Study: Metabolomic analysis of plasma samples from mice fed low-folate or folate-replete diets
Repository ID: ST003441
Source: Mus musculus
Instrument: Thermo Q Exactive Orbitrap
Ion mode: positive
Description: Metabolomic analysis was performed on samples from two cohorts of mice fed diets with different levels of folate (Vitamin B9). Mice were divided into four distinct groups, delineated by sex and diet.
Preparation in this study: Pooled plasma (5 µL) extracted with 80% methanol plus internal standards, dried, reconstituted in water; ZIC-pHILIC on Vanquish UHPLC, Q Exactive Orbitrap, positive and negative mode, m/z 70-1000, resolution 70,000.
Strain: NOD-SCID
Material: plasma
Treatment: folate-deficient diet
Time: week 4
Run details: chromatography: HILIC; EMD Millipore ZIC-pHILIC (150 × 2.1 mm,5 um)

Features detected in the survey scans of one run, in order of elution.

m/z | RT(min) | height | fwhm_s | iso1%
212.054 | 9.66 | 1.9e5 | 7 | -
970.811 | 9.66 | 1.4e5 | 9 | -
406.711 | 9.68 | 1.4e5 | 8 | -
228.196 | 9.70 | 3.4e5 | 110 | -
276.196 | 9.70 | 3.3e5 | 101 | -
168.044 | 9.70 | 2.2e5 | 9 | -
405.199 | 9.70 | 2.1e5 | 16 | -
261.156 | 9.70 | 1.8e5 | 12 | -
178.059 | 9.70 | 1.7e5 | 13 | -
203.114 | 9.70 | 1.6e5 | 8 | -
191.040 | 9.70 | 1.6e5 | 12 | -
255.134 | 9.70 | 1.5e5 | 9 | -
837.615 | 9.70 | 1.3e5 | 18 | -
744.586 | 9.72 | 3.7e5 | 15 | -
898.917 | 9.72 | 3.4e5 | 16 | 101
606.942 | 9.72 | 1.9e5 | 9 | 88
763.595 | 9.72 | 1.0e5 | 6 | -
245.161 | 9.74 | 6.6e5 | 26 | -
241.080 | 9.74 | 3.4e5 | 11 | -
968.696 | 9.74 | 3.0e5 | 15 | -
758.941 | 9.74 | 2.4e5 | 9 | -
212.177 | 9.74 | 2.2e5 | 68 | -
781.763 | 9.74 | 2.1e5 | 11 | -
244.079 | 9.74 | 1.6e5 | 8 | -
212.087 | 9.76 | 5.6e5 | 35 | -
142.086 | 9.76 | 1.8e5 | 21 | -
252.049 | 9.76 | 1.6e5 | 12 | -
205.138 | 9.76 | 1.1e5 | 15 | -
150.014 | 9.78 | 5.2e5 | 11 | -
212.106 | 9.78 | 4.9e5 | 61 | -
168.069 | 9.78 | 3.5e5 | 40 | -
785.650 | 9.78 | 2.3e5 | 74 | -
193.095 | 9.78 | 2.0e5 | 12 | -
746.622 | 9.78 | 2.0e5 | 12 | -
270.064 | 9.78 | 1.8e5 | 7 | -
88.039 | 9.80 | 9.6e5 | 9 | -
793.472 | 9.80 | 5.4e5 | 7 | -
101.035 | 9.80 | 3.0e5 | 9 | -
84.285 | 9.80 | 2.9e5 | 58 | -
445.164 | 9.80 | 2.2e5 | 14 | -
212.082 | 9.80 | 2.2e5 | 74 | -
175.108 | 9.80 | 2.0e5 | 9 | -
119.058 | 9.80 | 1.9e5 | 6 | -
142.098 | 9.80 | 1.1e5 | 9 | -
216.063 | 9.82 | 9.4e5 | 11 | -
238.045 | 9.82 | 4.7e5 | 11 | -
793.346 | 9.82 | 3.8e5 | 15 | -
599.615 | 9.82 | 3.5e5 | 21 | 84
310.056 | 9.82 | 3.0e5 | 12 | -
79.043 | 9.82 | 2.9e5 | 12 | -
899.918 | 9.82 | 2.1e5 | 12 | -
910.530 | 9.82 | 1.9e5 | 9 | -
332.038 | 9.82 | 1.7e5 | 7 | -
150.076 | 9.82 | 1.7e5 | 5 | -
384.115 | 9.82 | 1.4e5 | 8 | -
968.585 | 9.84 | 4.5e5 | 16 | -
215.094 | 9.84 | 2.5e5 | 93 | -
92.046 | 9.84 | 2.1e5 | 9 | -
212.014 | 9.84 | 2.1e5 | 35 | -
168.138 | 9.86 | 2.3e5 | 72 | -
212.109 | 9.86 | 2.2e5 | 66 | -
750.441 | 9.86 | 1.4e5 | 12 | -
793.534 | 9.88 | 2.6e5 | 32 | -
853.433 | 9.88 | 2.5e5 | 21 | -
192.024 | 9.88 | 2.4e5 | 12 | -
746.915 | 9.88 | 2.2e5 | 15 | -
423.183 | 9.88 | 2.1e5 | 39 | -
756.552 | 9.88 | 1.8e5 | 6 | -
159.069 | 9.90 | 7.4e5 | 9 | -
89.055 | 9.90 | 6.5e5 | 11 | -
107.065 | 9.90 | 5.6e5 | 9 | -
176.164 | 9.90 | 3.6e5 | 12 | -
853.557 | 9.90 | 2.8e5 | 13 | -
198.038 | 9.90 | 2.4e5 | 8 | -
790.619 | 9.90 | 2.2e5 | 14 | -
87.511 | 9.90 | 1.6e5 | 60 | -
160.074 | 9.92 | 8.2e5 | 14 | -
159.131 | 9.92 | 4.4e5 | 12 | -
158.093 | 9.92 | 4.1e5 | 14 | -
236.041 | 9.92 | 2.4e5 | 8 | -
198.094 | 9.92 | 2.0e5 | 5 | -
409.172 | 9.94 | 6.1e5 | 11 | -
873.132 | 9.94 | 4.3e5 | 9 | -
803.408 | 9.94 | 4.2e5 | 16 | -
153.071 | 9.94 | 3.8e5 | 11 | -
181.058 | 9.94 | 3.6e5 | 13 | -
746.798 | 9.94 | 3.0e5 | 24 | -
153.064 | 9.94 | 2.7e5 | 13 | -
746.680 | 9.94 | 2.6e5 | 15 | -
74.060 | 9.94 | 1.8e5 | 37 | -
846.170 | 9.94 | 1.3e5 | 6 | -
351.198 | 9.96 | 9.9e5 | 8 | -
130.098 | 9.96 | 9.5e5 | 12 | -
200.103 | 9.96 | 9.2e5 | 14 | -
793.472 | 9.96 | 4.5e5 | 11 | -
142.050 | 9.96 | 4.1e5 | 13 | -
199.082 | 9.96 | 3.6e5 | 11 | -
262.051 | 9.96 | 3.5e5 | 26 | -
87.399 | 9.96 | 3.0e5 | 9 | -
373.168 | 9.96 | 2.7e5 | 7 | -
705.420 | 9.96 | 2.6e5 | 11 | -
206.055 | 9.96 | 2.3e5 | 15 | -
683.177 | 9.96 | 2.0e5 | 13 | -
125.000 | 9.96 | 1.3e5 | 8 | -
853.369 | 9.98 | 4.6e5 | 9 | -
910.261 | 9.98 | 3.4e5 | 7 | -
860.873 | 9.98 | 3.0e5 | 14 | -
395.162 | 9.98 | 2.9e5 | 8 | -
332.193 | 9.98 | 1.8e5 | 8 | -
204.087 | 9.98 | 1.8e5 | 6 | -
257.150 | 9.98 | 1.8e5 | 40 | -
395.149 | 9.98 | 1.4e5 | 6 | -
246.145 | 10.00 | 5.6e5 | 12 | -
176.097 | 10.00 | 5.0e5 | 13 | -
254.080 | 10.00 | 2.7e5 | 12 | -
130.159 | 10.00 | 2.5e5 | 62 | -
173.154 | 10.00 | 1.7e5 | 31 | -
746.622 | 10.02 | 3.9e5 | 9 | -
138.054 | 10.02 | 2.3e5 | 16 | -
241.129 | 10.02 | 2.0e5 | 7 | -
705.310 | 10.04 | 3.3e5 | 7 | -
357.123 | 10.04 | 3.2e5 | 14 | -
746.503 | 10.04 | 2.0e5 | 21 | -
186.124 | 10.04 | 1.9e5 | 67 | -
968.806 | 10.04 | 1.6e5 | 9 | -
244.129 | 10.04 | 1.5e5 | 9 | -
285.119 | 10.06 | 5.9e5 | 12 | -
746.739 | 10.06 | 4.5e5 | 24 | -
237.911 | 10.06 | 2.7e5 | 58 | -
329.005 | 10.06 | 2.2e5 | 73 | -
400.244 | 10.06 | 2.1e5 | 38 | -
150.027 | 10.06 | 1.9e5 | 64 | -
746.563 | 10.08 | 1.5e5 | 7 | -
184.058 | 10.10 | 4.0e5 | 7 | -
98.060 | 10.10 | 2.9e5 | 11 | -
74.096 | 10.10 | 2.5e5 | 27 | -
365.207 | 10.10 | 2.1e5 | 68 | -
263.160 | 10.10 | 2.0e5 | 25 | -
705.252 | 10.10 | 1.9e5 | 9 | -
92.046 | 10.12 | 6.6e5 | 9 | -
183.019 | 10.12 | 5.3e5 | 9 | -
121.045 | 10.12 | 2.9e5 | 9 | -
87.399 | 10.12 | 2.7e5 | 43 | -
178.009 | 10.12 | 2.5e5 | 8 | -
758.940 | 10.12 | 2.4e5 | 9 | -
218.150 | 10.12 | 1.7e5 | 9 | -
853.747 | 10.12 | 1.6e5 | 8 | -
77.027 | 10.12 | 1.5e5 | 8 | -
330.073 | 10.12 | 1.5e5 | 11 | -
803.290 | 10.14 | 3.3e5 | 27 | -
873.425 | 10.14 | 2.0e5 | 15 | -
123.055 | 10.14 | 1.3e5 | 24 | -
235.913 | 10.16 | 1.0e6 | 74 | -
212.087 | 10.16 | 5.2e5 | 43 | -
365.105 | 10.16 | 3.8e5 | 18 | -
333.140 | 10.16 | 2.8e5 | 11 | -
793.409 | 10.16 | 2.5e5 | 13 | -
968.473 | 10.16 | 2.1e5 | 11 | -
219.098 | 10.16 | 1.9e5 | 12 | -
262.140 | 10.16 | 1.4e5 | 8 | -
128.071 | 10.16 | 1.2e5 | 8 | -
195.003 | 10.17 | 6.7e5 | 9 | -
173.021 | 10.17 | 6.5e5 | 9 | -
308.091 | 10.17 | 5.9e5 | 41 | -
216.985 | 10.17 | 2.7e5 | 11 | -
311.095 | 10.17 | 2.0e5 | 27 | -
250.999 | 10.17 | 2.0e5 | 9 | -
272.980 | 10.17 | 1.7e5 | 8 | -
873.279 | 10.17 | 1.6e5 | 9 | -
98.984 | 10.19 | 3.7e5 | 12 | -
746.858 | 10.19 | 2.7e5 | 9 | -
166.071 | 10.19 | 2.6e5 | 19 | -
322.847 | 10.19 | 1.1e5 | 11 | -
154.044 | 10.19 | 1.0e5 | 6 | -
270.101 | 10.21 | 5.3e5 | 10 | 24
205.118 | 10.21 | 1.7e5 | 7 | -
803.233 | 10.23 | 2.8e5 | 11 | -
241.155 | 10.23 | 1.6e5 | 32 | -
292.082 | 10.23 | 1.2e5 | 8 | -
853.434 | 10.25 | 3.4e5 | 17 | -
803.171 | 10.25 | 2.6e5 | 6 | -
324.846 | 10.25 | 1.5e5 | 36 | -
683.576 | 10.27 | 3.4e5 | 19 | -
260.070 | 10.27 | 2.6e5 | 9 | -
910.462 | 10.27 | 1.9e5 | 12 | -
975.136 | 10.27 | 1.8e5 | 8 | -
313.176 | 10.27 | 1.6e5 | 63 | -
758.886 | 10.29 | 2.5e5 | 18 | -
276.113 | 10.29 | 2.1e5 | 9 | -
853.495 | 10.31 | 4.4e5 | 4 | -
781.553 | 10.31 | 2.2e5 | 39 | -
320.083 | 10.31 | 1.9e5 | 9 | -
164.085 | 10.31 | 1.8e5 | 19 | -
131.118 | 10.31 | 1.3e5 | 12 | -
904.589 | 10.31 | 1.2e5 | 21 | -
90.091 | 10.33 | 7.4e5 | 26 | -
104.111 | 10.33 | 5.0e5 | 11 | -
314.075 | 10.33 | 4.0e5 | 11 | -
104.135 | 10.33 | 3.1e5 | 12 | -
853.840 | 10.33 | 2.8e5 | 27 | -
